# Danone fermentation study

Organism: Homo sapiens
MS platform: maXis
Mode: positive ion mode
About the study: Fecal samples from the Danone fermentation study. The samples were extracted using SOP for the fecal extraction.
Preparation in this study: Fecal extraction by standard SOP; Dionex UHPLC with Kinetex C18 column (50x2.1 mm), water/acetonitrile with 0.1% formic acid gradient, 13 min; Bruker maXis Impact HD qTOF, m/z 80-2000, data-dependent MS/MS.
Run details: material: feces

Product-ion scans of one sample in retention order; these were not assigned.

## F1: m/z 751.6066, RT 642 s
751.606/100
749.612/14
748.516/13
749.840/12
749.498/12
748.173/9
725.156/8
706.490/7
749.176/7
748.629/5
748.846/5
469.339/5
706.824/4
87.045/3
749.319/3
310.280/3
422.290/3
749.451/3
749.959/3
750.060/3
460.650/3
214.135/3

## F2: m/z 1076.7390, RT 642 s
1076.737/100
1074.264/18
1048.740/9
1073.751/9
1074.748/8
1048.214/8
1053.229/7
1073.251/6
1047.760/6
1052.732/5
1047.716/4
87.043/4
1023.717/4
1048.673/4
640.920/3
221.143/3
533.317/3
912.635/3
504.954/3
1054.242/3
1053.708/3
157.116/3

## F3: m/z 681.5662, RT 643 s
365.137/100
681.564/92
337.104/48
366.139/29
338.110/12
663.453/12
678.424/7
679.565/5
679.448/4
664.465/4
339.112/4

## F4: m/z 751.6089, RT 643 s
751.607/100
749.506/10
725.156/8
749.843/7
748.647/7
748.505/6
725.495/6
725.831/4
748.586/4
706.141/4
706.470/4
748.179/3
749.036/3
749.629/3
590.881/3
747.508/3
226.956/3
732.171/3
745.102/2
649.421/2
733.477/2
749.413/2

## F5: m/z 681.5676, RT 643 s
365.136/100
681.565/70
337.102/42
366.142/19
338.108/16
678.413/9
679.433/6
679.596/5
343.224/5
327.081/4
664.462/4

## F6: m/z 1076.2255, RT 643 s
1076.229/100
1073.239/14
1074.269/14
1073.742/10
87.048/10
145.087/6
1047.722/5
1052.727/5
1053.223/4
226.950/4
707.454/4
1053.722/4
1053.160/4
261.165/3
1054.253/3
737.499/3
1072.293/3
1047.206/3
1046.712/3
86.094/3
133.077/2
371.173/2

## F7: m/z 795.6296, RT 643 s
795.634/100
793.496/22
792.552/6
309.276/6
117.090/6
525.345/5
305.878/5
438.289/5
679.451/5
325.216/5
496.346/5
737.502/5
792.859/5
670.465/4
621.428/4
310.286/4
554.881/4
706.485/4
447.288/4
747.489/4
791.539/3
791.693/3

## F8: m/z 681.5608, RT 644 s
365.136/100
681.564/78
337.103/30
366.141/20
678.407/7
663.447/7
338.113/6
679.452/5

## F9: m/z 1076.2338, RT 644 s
1076.229/100
1073.753/15
1074.256/14
1073.229/10
87.043/6
1053.744/5
1047.735/5
1052.714/4
1053.232/3
679.468/3
677.453/3
101.073/3
803.556/3
261.174/3
1047.206/3
1032.194/2
1067.746/2
122.933/2
197.119/2
803.228/2
621.410/2
768.550/2

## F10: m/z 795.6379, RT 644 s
795.631/100
793.490/22
233.179/6
747.489/6
525.344/6
175.138/5
438.289/5
409.264/5
792.685/5
99.079/4
505.350/4
117.091/4
206.139/4
793.587/3
439.295/3
525.867/3
793.673/3
115.074/3
157.126/3
438.788/3
679.476/3
748.491/3

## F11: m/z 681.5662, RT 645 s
681.565/100
365.135/78
337.105/45
366.145/21
338.106/10
678.403/9
679.467/7
664.448/5
679.415/4
663.450/3
495.268/3

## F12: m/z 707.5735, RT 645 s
365.138/100
707.580/90
705.804/29
705.481/28
117.091/24
704.825/22
705.166/19
679.468/18
409.271/18
496.829/17
704.485/17
366.138/17
438.290/16
447.296/16
267.182/16
621.426/15
389.253/15
273.186/15
505.338/15
363.914/14
467.307/13
157.123/13

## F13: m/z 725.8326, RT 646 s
725.832/100
685.436/18
723.500/13
723.842/13
723.167/13
724.177/11
686.438/10
87.044/8
706.488/6
706.150/6
117.090/4
81.031/4
723.557/4
203.125/4
706.825/3
496.322/3
305.867/3
200.120/3
679.458/3
115.075/2
505.336/2
723.602/2

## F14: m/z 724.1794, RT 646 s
685.437/100
724.184/44
87.044/32
283.262/26
721.500/22
233.175/16
679.465/15
621.412/14
721.839/14
721.632/14
686.440/13
505.339/13
447.295/11
244.162/11
564.373/11
438.291/11
722.515/10
157.105/10
175.135/10

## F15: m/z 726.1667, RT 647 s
726.170/100
723.838/20
723.494/16
724.506/14
724.182/14
685.436/13
686.438/13
723.168/12
706.483/7
706.149/7
325.220/6
233.175/5
101.095/5
175.134/5
117.090/5
706.819/4
467.307/4
496.328/4
363.924/4
87.043/4
718.175/4
200.121/4

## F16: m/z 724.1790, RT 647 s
685.435/100
724.182/76
87.045/37
283.263/36
686.440/32
721.638/28
721.504/28
554.373/27
305.870/22
496.334/22
679.457/22
447.298/20
438.773/18
706.151/18
563.384/17
722.523/17
117.092/17
186.122/16
331.207/16
722.637/16
363.915/15

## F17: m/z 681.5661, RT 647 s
681.565/100
365.136/76
337.107/41
366.137/21
338.109/7
663.444/5
679.521/4
678.395/4
679.588/3
283.266/3
664.452/3
264.273/3

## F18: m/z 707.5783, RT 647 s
707.582/100
365.137/67
705.799/18
366.138/16
704.492/15
117.092/12
705.451/10
705.542/10
705.167/10
99.080/10
704.842/10
505.330/8
621.414/7
325.225/7
247.833/7
467.309/6
438.289/6
525.352/6
447.293/6
267.175/5
699.487/5
705.971/5

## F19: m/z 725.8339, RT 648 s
725.834/100
685.438/14
724.182/12
723.846/10
723.160/7
723.499/7
686.442/7
175.133/4
679.461/4
706.485/4
447.293/3
621.418/3
99.082/3
267.177/3
409.269/3
389.255/3
117.090/3
563.385/3
467.310/3
718.168/2
244.164/2
505.331/2

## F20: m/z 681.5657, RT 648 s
681.564/100
365.135/75
337.107/46
366.141/21
338.113/7
678.401/5
679.440/4
679.568/4
679.535/4
663.461/3

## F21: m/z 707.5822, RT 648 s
707.581/100
365.136/44
705.809/15
705.469/12
704.841/11
704.493/10
366.142/8
247.823/6
186.126/5
389.251/5
705.958/5
447.288/5
705.172/5
705.588/5
438.286/4
704.971/4
305.871/4
505.344/4
101.098/4
408.251/4
705.537/4
698.824/4

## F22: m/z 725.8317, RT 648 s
725.832/100
724.180/11
723.844/8
685.431/7
723.495/4
686.439/4
117.091/4
233.175/3
723.170/3
267.177/3
87.045/3
325.216/3
247.831/2
305.871/2
563.375/2
447.296/2
679.460/2
389.249/2
496.338/2
380.244/2
186.126/2
200.120/2

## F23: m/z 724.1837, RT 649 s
685.434/100
724.182/72
117.091/55
283.264/55
686.440/48
267.177/45
325.219/43
447.291/42
621.422/41
721.488/41
175.132/40
99.078/40
101.097/38
718.507/37
383.259/33
679.458/31
186.124/29
722.525/29
467.311/29
363.918/26
409.258/25
721.644/25

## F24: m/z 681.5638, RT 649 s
681.565/100
365.136/73
337.106/30
366.140/14
663.458/7
338.108/7
678.414/6
679.447/4
679.533/3

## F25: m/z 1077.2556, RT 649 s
1077.248/100
1075.729/34
1074.272/10
1074.774/9
1075.285/8
1073.251/7
1073.782/5
87.042/5
1075.596/4
505.330/4
1053.238/3
1053.720/3
1074.161/2
969.668/2
1052.730/2
200.125/2
911.627/2
853.591/2
261.171/2
117.092/2
1048.212/2
316.973/2

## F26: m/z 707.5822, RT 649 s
707.580/100
365.136/53
705.470/28
366.142/15
704.489/10
704.835/7
705.786/7
447.292/4
302.209/4
305.863/3
175.130/3
705.982/3
704.969/3
409.771/3
117.090/3
669.943/3
622.420/3
704.634/3
705.179/3
679.459/3
267.177/3
698.459/3

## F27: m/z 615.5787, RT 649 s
615.583/100
612.407/8
612.917/7
613.395/3
613.431/3
612.733/3
158.962/3
167.094/3
515.320/3
574.362/3
613.989/3
87.045/3
283.265/2
604.621/2
611.891/2
573.361/2
613.336/2
363.273/2
612.506/2
614.068/2
513.344/2
597.446/2

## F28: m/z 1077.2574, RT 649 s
1077.251/100
1075.728/24
1074.771/13
1073.248/6
1074.240/6
1075.277/6
87.045/5
1073.754/4
677.439/3
969.664/3
99.080/2
738.496/2
1048.228/2
226.952/2
1075.541/2
737.515/2
621.419/2
795.572/2
1075.168/2
970.677/2
372.270/2
998.100/2

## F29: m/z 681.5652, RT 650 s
681.564/100
365.136/59
337.105/22
366.143/11
338.108/6
678.414/5
679.448/4
679.416/4

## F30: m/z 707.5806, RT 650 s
707.583/100
365.134/52
705.800/13
705.461/13
366.145/9
117.091/7
704.470/6
704.822/6
704.982/5
313.202/4
175.135/4
215.146/3
705.568/3
310.292/3
496.328/3
380.255/3
389.247/3
516.340/3
81.031/3
264.186/3
325.218/3
526.357/3

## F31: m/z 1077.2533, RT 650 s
1077.251/100
1075.731/19
1074.256/10
1074.774/9
1075.272/8
795.540/5
679.462/5
1073.758/5
737.501/4
1073.250/3
911.639/3
117.089/3
622.422/2
175.132/2
621.418/2
233.175/2
738.512/2
796.558/2
912.647/2
1047.700/2
87.042/2
783.878/1

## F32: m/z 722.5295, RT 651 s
685.431/100
679.463/96
117.091/93
505.336/86
467.307/83
621.420/78
389.250/77
554.371/77
525.345/70
409.268/70
244.168/56
363.913/56
563.376/56
267.176/54
87.044/53
305.874/53
447.296/52
186.125/51
283.264/50
233.172/49
438.288/49
438.793/49

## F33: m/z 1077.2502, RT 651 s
1077.248/100
1074.273/12
1075.731/12
1074.767/9
1075.275/7
1073.741/4
87.044/4
679.453/3
1073.235/3
737.491/2
853.595/2
1053.184/2
795.551/2
1074.644/2
1052.738/2
970.676/2
447.286/2
911.612/2
337.108/2
680.469/1
854.530/1
331.209/1

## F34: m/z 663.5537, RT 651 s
663.551/100
661.456/20
661.536/10
661.575/9
311.289/8
661.961/8
158.965/8
228.832/7
99.083/7
365.136/6
371.233/6
660.467/6
87.045/5
235.160/5
325.207/5
344.893/4
661.346/4
275.143/4
279.099/4
347.004/4
389.253/4
81.032/4

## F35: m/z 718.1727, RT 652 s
438.290/100
447.297/75
283.265/74
117.091/74
175.132/72
679.455/70
81.031/69
505.338/63
716.151/63
467.307/60
186.122/58
389.253/57
496.339/56
157.103/54
351.231/50
621.408/47
563.389/45
525.341/44
101.096/43
233.171/42
247.832/41
215.145/41

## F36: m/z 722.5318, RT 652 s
685.434/100
283.262/93
447.294/86
380.248/68
496.327/67
305.871/66
438.289/64
505.332/63
99.081/61
117.093/61
409.772/58
679.460/58
389.252/55
621.418/53
554.374/51
267.179/49
248.163/49
175.133/44
720.627/44
306.214/44
438.798/42
101.097/42

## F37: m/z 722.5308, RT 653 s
409.266/100
621.420/99
679.461/86
505.337/81
467.312/76
117.089/75
87.045/73
99.081/73
447.294/71
325.220/67
438.292/67
563.383/64
389.251/61
305.873/51
313.200/50
267.178/49
429.285/49
363.915/48
718.499/47
101.095/46
351.224/45
685.436/45

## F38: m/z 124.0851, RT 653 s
124.087/100
83.062/4

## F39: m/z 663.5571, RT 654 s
663.553/100
661.449/17
661.789/16
311.296/8
661.515/6
661.967/5
320.255/4
495.269/4
365.141/4
496.034/4
660.514/4
496.283/4
551.334/4
175.130/4
229.145/4
660.489/3
310.303/3
319.189/3
661.714/3
629.030/3
347.176/3
361.263/3

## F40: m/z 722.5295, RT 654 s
505.333/100
305.872/99
117.091/98
467.307/95
679.459/88
186.124/88
685.436/86
447.296/80
438.288/77
525.354/75
563.379/68
99.081/64
409.266/62
363.918/61
621.413/58
380.247/57
467.812/54
175.132/52
438.789/51
325.220/47
371.241/45
273.186/45

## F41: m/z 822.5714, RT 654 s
822.568/100
820.570/22
820.921/13
821.052/11
820.228/10
467.311/10
554.379/9
803.214/9
737.522/8
819.510/7
819.878/6
117.091/6
803.874/6
820.660/6
615.577/6
545.372/5
819.594/5
397.295/5
819.651/5
750.654/5
409.766/5
175.130/5

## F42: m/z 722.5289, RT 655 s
447.295/100
117.092/87
679.460/77
305.875/71
438.289/68
496.333/64
389.250/58
621.421/57
99.080/56
685.437/55
267.179/54
467.311/51
563.377/51
175.133/49
233.174/49
273.185/43
554.369/43
505.338/41
409.265/36
101.095/36
525.350/35
244.168/34

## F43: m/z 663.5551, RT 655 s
663.557/100
661.448/12
661.788/8
365.138/7
661.970/5
226.951/4
661.538/4
661.837/4
351.242/4
661.335/4
551.327/4
525.277/3
430.922/3
439.206/3
99.094/3
341.208/3
638.912/3
367.198/3
634.617/3
660.524/3
320.189/3
231.099/2

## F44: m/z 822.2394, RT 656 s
822.231/100
820.579/31
820.246/10
525.365/9
820.499/8
117.093/7
175.132/7
438.295/7
819.898/6
803.236/6
525.855/5
472.796/5
612.413/5
325.218/5
233.169/5
818.588/5
737.521/5
467.309/5
725.501/5
807.037/5
553.351/4
803.557/4

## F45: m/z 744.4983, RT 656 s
744.497/100
725.830/89
725.495/52
726.169/48
742.843/26
87.043/24
742.511/22
726.497/21
309.279/19
258.163/9
101.100/8
741.490/8
741.517/7
741.892/7
740.599/5
741.570/5
200.122/5
676.623/5
741.621/5
226.949/4
742.717/4
337.109/4

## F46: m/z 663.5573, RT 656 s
663.553/100
661.444/23
661.790/17
661.536/7
495.274/5
117.091/4
311.285/4
661.654/3
597.880/3
327.228/3
660.529/3
661.211/3
175.132/3
284.275/3
660.594/3
153.085/2
661.166/2
607.409/2
301.221/2
342.718/2
101.063/2
268.117/2

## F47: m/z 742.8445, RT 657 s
739.609/100
309.276/89
725.828/86
742.843/84
87.044/65
740.594/62
725.495/55
317.202/46
401.223/44
740.509/38
200.120/37
99.082/36
741.207/36
132.966/34
175.131/34
339.131/34
455.304/33
258.170/33
233.175/32
387.224/32
145.087/31
417.266/30

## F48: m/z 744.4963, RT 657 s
744.497/100
725.832/41
725.492/36
726.170/29
742.512/25
742.849/21
726.498/19
87.043/14
741.494/5
309.277/5
742.581/5
203.126/5
676.589/4
741.546/4
402.267/4
725.381/4
740.848/4
741.167/4
447.291/3
200.117/3
334.905/3
115.078/3

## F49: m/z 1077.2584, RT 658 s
1077.253/100
1074.768/14
1074.274/13
1075.272/9
1075.741/6
737.497/3
854.578/3
99.079/3
853.594/2
679.452/2
87.041/2
911.650/2
738.509/2
621.417/2
117.094/1
226.953/1
563.372/1
1073.741/1
389.248/1
912.623/1
969.669/1
100.083/1

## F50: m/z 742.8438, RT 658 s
742.843/100
725.490/66
309.277/47
725.828/42
81.031/42
87.044/39
739.606/37
117.087/33
359.207/24
724.480/24
200.117/23
337.105/20
705.185/20
740.518/20
740.836/19
726.505/18
203.142/18
310.281/17
509.358/17
739.824/17
341.198/16

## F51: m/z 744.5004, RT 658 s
744.501/100
725.834/61
725.498/36
726.168/26
742.512/23
742.845/18
726.494/15
285.853/6
233.173/6
81.030/5
741.547/5
740.859/5
309.279/5
725.445/5
690.582/4
741.597/4
115.074/4
229.146/4
701.490/4
203.121/4
742.584/4
726.832/4

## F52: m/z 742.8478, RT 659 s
87.044/100
725.494/65
742.854/65
740.611/51
739.585/47
725.830/40
81.031/29
741.194/23
349.201/19
726.153/19
287.189/18
316.201/18
200.126/18
365.139/16
401.235/16
740.516/16
369.277/15
577.920/14
101.074/14
676.601/14
679.436/14
737.515/14

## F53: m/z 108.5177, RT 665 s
87.005/100
96.010/66
97.010/23
98.011/20
77.000/12
95.011/11
102.004/10
77.999/10
84.004/10
105.008/9
85.985/8
88.004/8
104.014/8
99.946/4

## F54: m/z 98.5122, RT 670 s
87.005/100
96.010/97
97.010/37
88.005/17
74.952/6
78.999/6
77.002/4
78.002/4
86.009/4
95.989/4

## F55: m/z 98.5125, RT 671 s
87.004/100
96.009/95
97.010/34
88.004/14
86.007/13
90.946/10

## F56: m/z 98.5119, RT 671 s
96.009/100
87.005/93
97.009/13
90.947/8
77.999/7
80.974/7
86.005/7
88.002/5

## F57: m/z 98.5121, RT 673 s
96.009/100
87.004/93
97.009/19
77.999/11
88.004/8
95.988/7
90.949/6
95.011/6
86.007/5

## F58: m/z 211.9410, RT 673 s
211.939/100
149.060/98
188.928/65
105.035/60
170.911/33
193.927/22
150.058/19
187.926/18
209.928/14
155.962/13
143.997/12
84.953/11
188.880/10
130.961/10
202.092/10
201.046/9
131.977/8
174.033/8
180.906/8
195.108/8
208.942/8
190.926/7

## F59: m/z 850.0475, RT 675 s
808.002/100
850.048/33
809.005/17
298.003/6
666.663/5
811.373/5
495.090/5
675.970/4
149.060/4
543.957/4
765.095/4
809.361/4

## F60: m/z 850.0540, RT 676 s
808.002/100
850.044/26
809.013/17
675.965/7
79.021/6
149.058/6
693.975/6
105.031/5
462.009/5
563.965/5
611.797/5
451.946/5
523.963/5
244.930/4
586.089/4

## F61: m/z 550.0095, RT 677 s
526.994/100
527.495/24
115.960/23
133.970/15
527.994/13
247.932/12
536.995/10
151.978/9
538.503/9
525.984/5
526.500/5
320.921/5
535.990/4

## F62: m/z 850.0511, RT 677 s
807.998/100
850.045/34
808.999/16
807.881/6
359.945/5
757.882/5
807.198/4

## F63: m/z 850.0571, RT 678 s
808.001/100
850.052/37
809.002/20
675.982/8
451.953/6
149.059/5
563.968/5
392.166/4
802.432/4
